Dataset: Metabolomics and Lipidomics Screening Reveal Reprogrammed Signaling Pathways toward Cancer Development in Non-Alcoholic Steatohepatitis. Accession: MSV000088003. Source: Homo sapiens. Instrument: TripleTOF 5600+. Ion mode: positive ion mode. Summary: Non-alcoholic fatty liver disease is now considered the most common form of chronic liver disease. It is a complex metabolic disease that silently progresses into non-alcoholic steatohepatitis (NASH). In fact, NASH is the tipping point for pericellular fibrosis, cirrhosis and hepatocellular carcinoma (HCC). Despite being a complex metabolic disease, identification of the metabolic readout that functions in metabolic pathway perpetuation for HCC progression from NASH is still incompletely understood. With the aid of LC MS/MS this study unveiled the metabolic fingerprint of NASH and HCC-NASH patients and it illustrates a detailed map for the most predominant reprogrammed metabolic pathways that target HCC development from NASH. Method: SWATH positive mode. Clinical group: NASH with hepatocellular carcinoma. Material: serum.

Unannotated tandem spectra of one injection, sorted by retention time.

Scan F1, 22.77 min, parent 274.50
# ProductMz	rel_int
149.0235	999
95.0844	318
81.0690	317
263.2374	271
67.0540	264
270.2797	261
245.2259	226
121.1005	158
69.0695	157
57.0691	144

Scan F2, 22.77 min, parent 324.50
# ProductMz	rel_int
281.2477	999
282.2513	714
313.2783	543
263.2389	516
81.0682	323
245.2279	316
95.0846	297
135.1163	232
133.0999	222
69.0682	222

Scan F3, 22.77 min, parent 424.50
# ProductMz	rel_int
415.3556	999
413.3407	614
405.3696	605
403.3574	501
407.3329	453
389.3414	392
419.3442	307
416.3552	301
417.3488	294
411.3235	290

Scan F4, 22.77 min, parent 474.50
# ProductMz	rel_int
433.3684	999
415.3575	957
469.3897	491
434.3745	489
416.3632	402
391.3588	276
451.3792	252
470.3934	227
467.3753	195
405.3728	167

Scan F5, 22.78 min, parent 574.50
# ProductMz	rel_int
281.2481	999
563.4270	998
557.3594	974
559.4700	921
549.4500	839
557.4532	826
279.2322	725
558.4576	710
317.2684	537
567.4594	511

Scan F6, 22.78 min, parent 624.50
# ProductMz	rel_int
605.4227	999
613.4270	676
607.4347	546
606.4243	485
603.4138	440
615.4520	421
609.4666	411
614.4300	353
604.4345	279
617.4569	270

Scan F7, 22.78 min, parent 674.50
# ProductMz	rel_int
663.4485	999
664.4529	516
607.3880	387
551.3237	307
495.2622	263
608.3947	191
665.4551	175
651.4565	172
552.3289	129
496.2668	115

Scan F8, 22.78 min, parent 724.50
# ProductMz	rel_int
663.4486	999
701.4035	806
703.5587	601
664.4583	493
184.0718	417
702.4086	407
709.5101	270
717.4856	239
715.5306	239
607.3777	217

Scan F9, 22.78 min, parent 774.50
# ProductMz	rel_int
758.5641	999
759.5681	537
184.0711	431
760.5692	161
754.5342	90
766.5541	68
311.2943	68
767.5729	65
759.2180	62
762.5280	61

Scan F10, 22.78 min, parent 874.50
# ProductMz	rel_int
872.6069	999
869.5981	896
870.6105	817
868.6017	782
309.2809	613
855.5872	504
856.5811	348
851.5764	347
871.6150	328
863.5786	293

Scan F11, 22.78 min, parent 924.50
# ProductMz	rel_int
916.6501	999
917.6489	453
914.6451	390
309.2736	360
913.6408	244
912.6238	194
914.1315	186
915.1321	164
307.2609	152
905.1059	131

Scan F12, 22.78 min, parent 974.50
# ProductMz	rel_int
960.6745	999
958.6472	919
957.6407	615
958.1475	427
309.2723	422
956.6371	419
961.6873	400
959.1667	297
968.6285	251
959.6484	250

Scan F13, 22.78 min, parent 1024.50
# ProductMz	rel_int
1002.6630	999
1004.6940	952
1000.6791	931
1001.6945	906
1003.1727	808
1002.1899	618
309.2750	582
1006.7034	521
1003.7154	453
1003.5920	381

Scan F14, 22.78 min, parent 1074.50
# ProductMz	rel_int
307.2668	999
1068.2303	643
1045.7151	636
1067.7118	564
309.2762	523
1063.2102	485
1067.7734	482
1070.2161	322
1071.5470	322
1069.2461	322

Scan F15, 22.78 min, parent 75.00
# ProductMz	rel_int
60.0444	999
59.0490	563
69.0435	272
70.0636	161
61.0403	130
53.0387	125
57.0569	89
53.0021	86
51.0221	84
72.0422	71

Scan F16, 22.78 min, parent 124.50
# ProductMz	rel_int
122.0949	999
65.0390	955
109.0112	915
59.0499	819
77.0386	599
73.0645	538
107.0744	531
93.0588	485
79.0538	386
106.0665	372

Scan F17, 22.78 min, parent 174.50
# ProductMz	rel_int
158.1532	999
135.1142	270
153.1264	218
149.0224	209
69.0693	197
159.1566	197
102.0910	177
55.0540	136
107.0814	135
57.0692	130

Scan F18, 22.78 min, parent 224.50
# ProductMz	rel_int
205.1573	999
149.0220	995
207.1716	966
81.0696	874
163.1466	809
189.1623	779
95.0843	769
67.0540	681
93.0700	678
121.1007	652

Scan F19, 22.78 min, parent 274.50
# ProductMz	rel_int
149.0236	999
270.2795	288
263.2370	256
81.0693	245
95.0848	237
245.2261	207
67.0538	192
121.1007	138
133.1016	122
251.2010	122

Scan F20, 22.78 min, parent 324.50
# ProductMz	rel_int
281.2490	999
263.2373	430
282.2525	418
95.0861	289
245.2258	288
81.0702	280
299.2616	229
312.3603	217
313.2823	211
121.1031	194

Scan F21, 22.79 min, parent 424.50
# ProductMz	rel_int
415.3567	999
405.3712	621
413.3420	590
403.3546	490
407.3378	418
389.3419	415
406.3687	275
417.3489	272
411.3276	264
416.3634	249

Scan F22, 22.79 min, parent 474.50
# ProductMz	rel_int
415.3583	999
433.3686	963
434.3732	483
469.3906	454
416.3635	353
391.3590	289
451.3803	245
251.2027	196
467.3786	192
470.3954	190

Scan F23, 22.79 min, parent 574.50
# ProductMz	rel_int
281.2503	999
563.4304	788
557.3622	772
559.4721	726
549.4514	702
557.4538	680
558.4625	531
279.2347	504
317.2708	468
550.4574	466

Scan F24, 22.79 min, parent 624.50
# ProductMz	rel_int
605.4188	999
606.4179	502
613.4232	502
575.4691	481
607.4330	475
609.4685	469
279.2321	436
593.4764	432
615.4529	424
603.4079	391

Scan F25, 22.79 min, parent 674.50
# ProductMz	rel_int
663.4497	999
664.4525	550
607.3892	390
551.3290	301
495.2634	264
608.3929	223
665.4511	190
552.3315	146
651.4532	116
496.2686	108

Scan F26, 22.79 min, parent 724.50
# ProductMz	rel_int
663.4518	999
701.4069	650
703.5735	613
664.4579	490
184.0730	422
702.4085	418
721.5104	417
607.3913	392
704.5555	320
719.5101	252

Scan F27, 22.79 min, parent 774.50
# ProductMz	rel_int
758.5752	999
759.5718	587
184.0743	455
760.5783	258
756.5449	115
762.5223	105
754.5078	86
311.2942	85
495.4439	75
769.6058	67

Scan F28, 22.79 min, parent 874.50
# ProductMz	rel_int
872.6194	999
869.6066	486
309.2785	423
870.6113	364
855.5831	347
868.5847	286
870.0954	272
871.6177	271
856.5883	225
871.1141	186

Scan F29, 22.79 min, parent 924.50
# ProductMz	rel_int
916.6580	999
917.6514	458
914.6383	394
309.2761	267
913.6302	259
914.1377	167
915.1397	157
912.5981	152
910.5703	143
906.1213	129

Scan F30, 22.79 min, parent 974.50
# ProductMz	rel_int
960.6879	999
957.6496	811
958.6578	610
961.6857	530
959.1730	370
309.2813	327
967.6595	278
959.6439	268
958.1644	258
971.1546	251

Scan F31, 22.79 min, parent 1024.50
# ProductMz	rel_int
1001.6816	999
1002.7056	603
1003.1976	539
1003.7089	496
1002.1828	458
1004.7162	363
309.2751	344
1014.6456	310
1010.6914	270
994.1863	215

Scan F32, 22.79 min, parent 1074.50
# ProductMz	rel_int
1057.2091	999
1068.7141	502
1066.7419	502
1068.2488	502
1064.7345	501
307.2680	475
1062.2124	440
1070.7012	377
1068.6412	377
1067.1829	376

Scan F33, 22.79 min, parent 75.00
# ProductMz	rel_int
60.0450	999
59.0495	554
69.0450	295
61.0404	177
72.0818	173
53.0045	145
58.0642	114
51.0232	110
65.0381	101
70.0663	97

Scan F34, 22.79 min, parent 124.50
# ProductMz	rel_int
65.0394	999
122.0967	939
109.0099	802
93.0589	740
107.0725	726
77.0386	712
108.0816	708
73.0645	629
59.0492	602
91.0549	582

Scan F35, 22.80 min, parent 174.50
# ProductMz	rel_int
158.1537	999
135.1153	264
149.0224	193
153.1277	177
69.0691	176
55.0533	157
93.0640	156
170.0932	144
102.0892	141
57.0692	128

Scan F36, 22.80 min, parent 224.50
# ProductMz	rel_int
189.1627	999
67.0537	954
95.0850	944
207.1731	913
205.1586	912
93.0699	896
81.0699	876
163.1480	815
121.1012	701
149.0238	691

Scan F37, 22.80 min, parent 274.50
# ProductMz	rel_int
149.0230	999
263.2368	469
81.0693	442
95.0851	415
270.2787	368
245.2261	363
67.0538	348
251.2011	255
121.1007	230
135.1169	225

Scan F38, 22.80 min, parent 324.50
# ProductMz	rel_int
281.2454	999
282.2496	585
313.2741	439
263.2360	401
245.2251	339
321.2522	291
121.0992	264
95.0842	251
81.0685	249
283.2623	242

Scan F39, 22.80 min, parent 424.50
# ProductMz	rel_int
415.3576	999
405.3737	913
413.3419	600
389.3425	533
403.3555	471
407.3467	427
406.3749	297
411.3286	294
401.3445	268
419.3516	264

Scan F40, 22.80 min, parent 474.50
# ProductMz	rel_int
433.3656	999
415.3564	977
434.3703	510
469.3860	483
416.3611	376
451.3752	266
391.3564	260
467.3736	236
470.3893	220
251.2005	200

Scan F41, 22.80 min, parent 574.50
# ProductMz	rel_int
281.2471	999
559.4691	813
563.4282	760
557.3594	700
557.4531	614
558.4604	545
317.2689	482
549.4516	464
550.4562	437
279.2322	421

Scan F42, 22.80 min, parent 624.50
# ProductMz	rel_int
605.4180	999
613.4260	495
607.4326	468
606.4183	430
615.4502	393
575.4604	383
609.4598	369
614.4248	290
610.1803	272
603.4116	270

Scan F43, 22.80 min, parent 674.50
# ProductMz	rel_int
663.4490	999
664.4499	544
607.3865	454
495.2626	308
551.3251	294
608.3900	199
665.4572	185
552.3253	148
651.4501	129
496.2666	124

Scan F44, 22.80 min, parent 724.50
# ProductMz	rel_int
663.4481	999
703.5625	709
701.4073	578
664.4470	372
607.3932	329
184.0741	325
608.4048	268
702.4069	193
710.5558	190
714.5361	166

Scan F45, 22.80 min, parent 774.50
# ProductMz	rel_int
758.5707	999
759.5792	484
184.0746	436
760.5742	143
766.5348	81
311.2935	75
764.5180	69
757.4515	66
756.5390	61
753.5097	54

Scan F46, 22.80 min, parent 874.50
# ProductMz	rel_int
872.6305	999
309.2757	381
871.6114	187
869.6001	170
868.5516	154
871.5571	128
855.5943	128
857.5896	127
872.0875	124
870.6261	96

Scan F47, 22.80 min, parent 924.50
# ProductMz	rel_int
916.6511	999
917.6499	767
309.2763	523
914.6205	380
913.6343	332
914.1288	272
922.6694	249
307.2596	210
911.5418	206
918.6470	184

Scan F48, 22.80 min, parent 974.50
# ProductMz	rel_int
960.6727	999
961.6827	742
958.1635	670
957.6592	624
959.1711	591
309.2797	547
958.6629	463
959.6607	358
967.6809	325
971.6566	279

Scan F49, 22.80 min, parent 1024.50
# ProductMz	rel_int
1001.6818	999
1003.6918	697
1002.6896	569
1003.1989	552
1004.7200	536
1002.1804	517
1010.6946	391
307.2617	316
309.2805	307
1005.7007	268

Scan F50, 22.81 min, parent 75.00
# ProductMz	rel_int
60.0427	999
59.0507	630
69.0436	438
61.0364	349
53.0379	219
51.0218	201
72.0786	180
70.0644	159
65.0389	130
53.0011	122

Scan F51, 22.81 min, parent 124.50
# ProductMz	rel_int
122.0959	999
93.0568	964
65.0382	951
109.0081	762
59.0485	727
77.0380	692
106.0633	674
73.0646	576
107.0713	572
72.0798	408

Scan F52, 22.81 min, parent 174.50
# ProductMz	rel_int
158.1554	999
135.1169	265
153.1305	204
69.0705	204
159.1570	167
55.0550	157
102.0922	156
149.0250	148
93.0668	140
163.1398	136

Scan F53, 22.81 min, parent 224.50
# ProductMz	rel_int
81.0705	999
149.0243	968
67.0545	941
207.1750	915
205.1588	882
189.1644	837
93.0705	817
95.0862	795
133.1000	757
119.0860	717

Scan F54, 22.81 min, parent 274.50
# ProductMz	rel_int
149.0239	999
81.0702	421
263.2371	370
95.0863	342
67.0548	293
270.2791	293
245.2265	268
69.0706	194
57.0705	191
251.2008	184

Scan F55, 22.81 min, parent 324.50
# ProductMz	rel_int
281.2493	999
282.2509	550
263.2368	549
245.2250	388
198.1490	371
81.0687	305
95.0850	275
71.0840	247
168.1738	244
313.2784	232

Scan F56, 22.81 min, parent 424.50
# ProductMz	rel_int
405.3716	999
415.3579	920
389.3418	549
413.3427	542
403.3570	503
407.3541	488
406.3786	373
411.3273	300
391.3537	288
417.3583	284

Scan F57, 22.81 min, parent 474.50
# ProductMz	rel_int
433.3679	999
415.3588	936
469.3893	526
434.3735	479
416.3633	335
451.3789	261
467.3746	240
391.3599	237
470.3952	214
459.3852	206

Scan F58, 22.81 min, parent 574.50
# ProductMz	rel_int
281.2463	999
559.4691	688
563.4269	665
557.3589	647
557.4497	603
317.2679	513
549.4502	454
558.4589	401
299.2556	349
550.4493	340

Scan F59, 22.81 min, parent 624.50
# ProductMz	rel_int
605.4138	999
613.4206	505
607.4291	501
615.4457	387
606.4139	362
575.4604	352
609.4594	345
603.4045	337
608.4465	286
611.4544	276

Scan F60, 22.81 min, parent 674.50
# ProductMz	rel_int
663.4510	999
664.4538	520
607.3887	433
551.3243	333
495.2651	325
665.4548	200
608.3903	197
552.3297	171
651.4523	154
496.2671	130

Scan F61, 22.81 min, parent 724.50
# ProductMz	rel_int
663.4466	999
701.4090	671
703.5660	564
664.4662	445
184.0736	347
607.3902	294
708.5067	283
551.3322	272
714.5388	241
719.5004	203

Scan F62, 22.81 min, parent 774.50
# ProductMz	rel_int
758.5693	999
759.5745	478
184.0726	425
760.5725	148
758.2185	118
755.5273	87
311.2944	80
761.5133	79
752.5474	74
756.5428	72

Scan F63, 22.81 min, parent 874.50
# ProductMz	rel_int
872.6375	999
309.2829	401
870.6182	272
868.6034	271
851.5458	187
869.6099	180
855.5766	144
870.1110	141
871.6203	132
857.5711	125

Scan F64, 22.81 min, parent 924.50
# ProductMz	rel_int
916.6579	999
917.6418	453
309.2756	440
914.6509	285
913.6425	279
914.1453	231
918.6451	183
915.1594	172
905.6111	155
915.6428	149

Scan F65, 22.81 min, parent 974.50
# ProductMz	rel_int
961.6794	999
958.1804	879
957.6769	775
958.6703	730
960.6922	641
309.2807	516
959.1660	447
969.1442	417
307.2585	287
968.6389	283

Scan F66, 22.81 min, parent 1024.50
# ProductMz	rel_int
1001.6820	999
1016.6625	940
309.2792	726
1004.7178	569
1002.6855	500
1005.7374	401
1002.2021	400
307.2606	296
1011.7151	268
1012.1431	267

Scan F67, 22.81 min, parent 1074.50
# ProductMz	rel_int
1067.7208	999
1069.7360	744
1068.6830	580
1069.1771	248
1060.6606	247
307.2721	221
1071.3809	165
1054.7679	164
1066.1390	125
308.2669	89

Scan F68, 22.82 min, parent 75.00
# ProductMz	rel_int
60.0446	999
59.0511	829
69.0450	240
70.0639	219
61.0375	196
53.0392	183
55.0551	142
51.0219	141
58.0282	130
72.0809	127

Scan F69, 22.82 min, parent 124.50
# ProductMz	rel_int
109.0112	999
122.0961	929
65.0385	798
77.0387	737
106.0658	625
91.0538	549
93.0582	538
59.0495	489
108.0775	444
114.0926	410

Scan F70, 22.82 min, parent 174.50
# ProductMz	rel_int
158.1549	999
135.1160	282
69.0698	170
149.0246	163
102.0917	162
153.1289	152
159.1584	144
93.0655	140
55.0550	127
81.0704	112

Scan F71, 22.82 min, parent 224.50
# ProductMz	rel_int
207.1709	999
205.1570	867
81.0685	825
95.0839	813
121.0990	780
93.0685	763
149.0224	732
67.0530	682
133.0988	670
163.1463	646

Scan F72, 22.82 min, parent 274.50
# ProductMz	rel_int
149.0235	999
263.2370	491
81.0695	469
95.0845	405
245.2258	386
270.2799	347
67.0537	345
69.0695	248
109.1002	236
57.0697	220

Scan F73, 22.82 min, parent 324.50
# ProductMz	rel_int
281.2457	999
282.2477	570
263.2364	309
198.1449	245
283.2557	219
245.2243	200
299.2545	175
168.1745	161
81.0700	153
279.2296	150

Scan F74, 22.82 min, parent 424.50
# ProductMz	rel_int
415.3567	999
405.3701	799
413.3401	536
407.3308	473
389.3399	442
403.3542	429
411.3216	279
416.3614	278
419.3475	261
401.3418	259

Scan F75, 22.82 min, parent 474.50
# ProductMz	rel_int
433.3644	999
415.3552	945
469.3867	489
434.3702	402
416.3583	316
391.3537	267
465.3699	264
459.3817	259
467.3744	259
451.3757	246

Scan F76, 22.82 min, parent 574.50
# ProductMz	rel_int
281.2452	999
563.4246	619
559.4650	602
557.4486	486
317.2669	486
558.4561	425
549.4459	356
299.2564	340
557.3580	338
561.4798	282

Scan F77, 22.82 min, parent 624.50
# ProductMz	rel_int
605.4231	999
607.4299	470
606.4294	416
615.4470	411
575.4682	395
613.4339	373
603.4097	333
593.4798	308
609.4695	301
610.1868	283

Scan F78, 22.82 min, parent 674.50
# ProductMz	rel_int
663.4554	999
664.4580	707
607.3926	448
551.3314	310
495.2674	279
608.3981	243
665.4631	200
552.3328	165
651.4525	143
496.2686	132

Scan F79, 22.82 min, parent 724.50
# ProductMz	rel_int
663.4531	999
701.4109	477
664.4537	431
703.5659	424
184.0742	343
551.3395	288
702.4088	285
607.3890	243
715.5278	228
707.4706	207

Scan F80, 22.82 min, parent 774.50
# ProductMz	rel_int
758.5613	999
759.5631	494
184.0715	465
760.5766	233
755.5509	127
761.5264	96
770.5370	86
768.5055	79
768.5782	72
766.5669	72

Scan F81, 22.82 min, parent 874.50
# ProductMz	rel_int
872.6284	999
309.2814	444
869.6170	223
870.6150	204
857.5867	202
310.2858	198
870.1049	166
307.2583	163
855.5952	152
858.6044	139

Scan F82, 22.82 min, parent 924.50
# ProductMz	rel_int
916.6569	999
309.2789	475
914.6313	389
913.6409	362
914.1307	324
917.6767	266
912.6128	220
922.6442	176
915.6229	175
915.1384	169

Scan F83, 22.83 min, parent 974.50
# ProductMz	rel_int
958.1752	999
958.6661	999
309.2787	940
960.6988	718
957.6588	561
959.1705	468
959.6564	371
966.6691	297
950.6578	295
962.6998	265

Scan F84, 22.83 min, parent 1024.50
# ProductMz	rel_int
1002.1772	999
1003.6900	871
1004.7070	848
1001.6794	668
1002.6867	590
1012.6626	511
1003.2078	385
1012.1414	282
1013.1615	256
310.2824	243

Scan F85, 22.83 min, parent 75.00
# ProductMz	rel_int
60.0434	999
69.0434	422
59.0487	315
61.0376	296
53.0378	260
72.0789	192
51.0216	187
70.0626	160
67.0531	160
55.0536	103

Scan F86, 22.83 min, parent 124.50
# ProductMz	rel_int
122.0943	999
65.0387	835
109.0103	715
77.0394	553
93.0583	457
72.0801	435
73.0649	433
107.0722	376
60.0447	357
59.0491	352

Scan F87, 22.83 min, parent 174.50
# ProductMz	rel_int
158.1527	999
135.1161	293
153.1274	233
149.0231	191
69.0695	182
102.0908	180
159.1582	160
55.0542	154
107.0822	153
170.0965	151

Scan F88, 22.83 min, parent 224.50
# ProductMz	rel_int
205.1566	999
189.1632	773
133.0999	743
207.1727	708
163.1461	690
149.0221	659
81.0681	646
119.0833	631
135.1144	590
67.0525	541

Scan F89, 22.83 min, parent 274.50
# ProductMz	rel_int
149.0216	999
263.2351	524
81.0684	514
95.0840	504
245.2240	424
67.0531	385
270.2779	288
69.0689	279
83.0838	278
109.0992	252

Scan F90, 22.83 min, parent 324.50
# ProductMz	rel_int
281.2456	999
282.2513	529
263.2372	405
81.0679	253
245.2250	246
95.0845	222
246.2293	210
121.1010	178
133.1008	173
198.1500	169

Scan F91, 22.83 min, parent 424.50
# ProductMz	rel_int
405.3676	999
415.3522	925
413.3370	472
403.3527	470
407.3398	432
389.3383	414
406.3717	390
411.3198	313
401.3358	279
417.3579	241

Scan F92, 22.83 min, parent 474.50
# ProductMz	rel_int
433.3644	999
415.3542	962
469.3862	515
434.3690	482
416.3563	355
391.3536	304
467.3737	288
451.3736	279
251.1980	275
459.3785	259

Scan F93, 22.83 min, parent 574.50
# ProductMz	rel_int
281.2453	999
563.4247	526
559.4653	514
557.4507	506
317.2660	438
558.4587	342
549.4506	322
282.2494	314
299.2553	305
557.3576	285

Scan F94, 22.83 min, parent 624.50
# ProductMz	rel_int
605.4191	999
607.4258	558
615.4476	460
606.4221	405
609.4656	388
613.4227	381
575.4696	368
603.4024	342
604.4298	299
610.1802	295

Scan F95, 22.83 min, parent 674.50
# ProductMz	rel_int
663.4513	999
664.4531	534
607.3897	392
551.3259	338
495.2634	320
608.3943	241
665.4608	139
552.3287	137
651.4475	122
496.2686	118

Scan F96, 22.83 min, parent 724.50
# ProductMz	rel_int
663.4464	999
701.4009	432
664.4487	368
703.5641	327
702.4071	261
184.0716	257
704.5630	247
551.3311	216
607.3885	210
309.2746	176

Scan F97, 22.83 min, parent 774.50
# ProductMz	rel_int
758.5623	999
759.5667	601
184.0731	490
761.5436	246
760.5861	207
762.5515	118
771.5574	111
758.2347	99
309.2819	86
772.5877	84

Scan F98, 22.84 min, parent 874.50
# ProductMz	rel_int
872.6234	999
869.6039	358
309.2804	294
868.5984	262
855.6164	152
870.0995	128
857.6130	114
307.2598	99
872.0739	96
871.1317	96

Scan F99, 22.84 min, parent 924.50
# ProductMz	rel_int
916.6380	999
309.2752	899
914.6394	779
917.6596	743
913.6180	663
914.1364	651
915.6457	489
307.2610	255
912.6375	249
910.5661	225

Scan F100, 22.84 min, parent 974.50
# ProductMz	rel_int
958.1578	999
960.6732	769
957.6432	667
958.6781	663
949.6616	577
309.2713	567
959.1755	560
951.6245	493
962.6786	396
959.6896	289
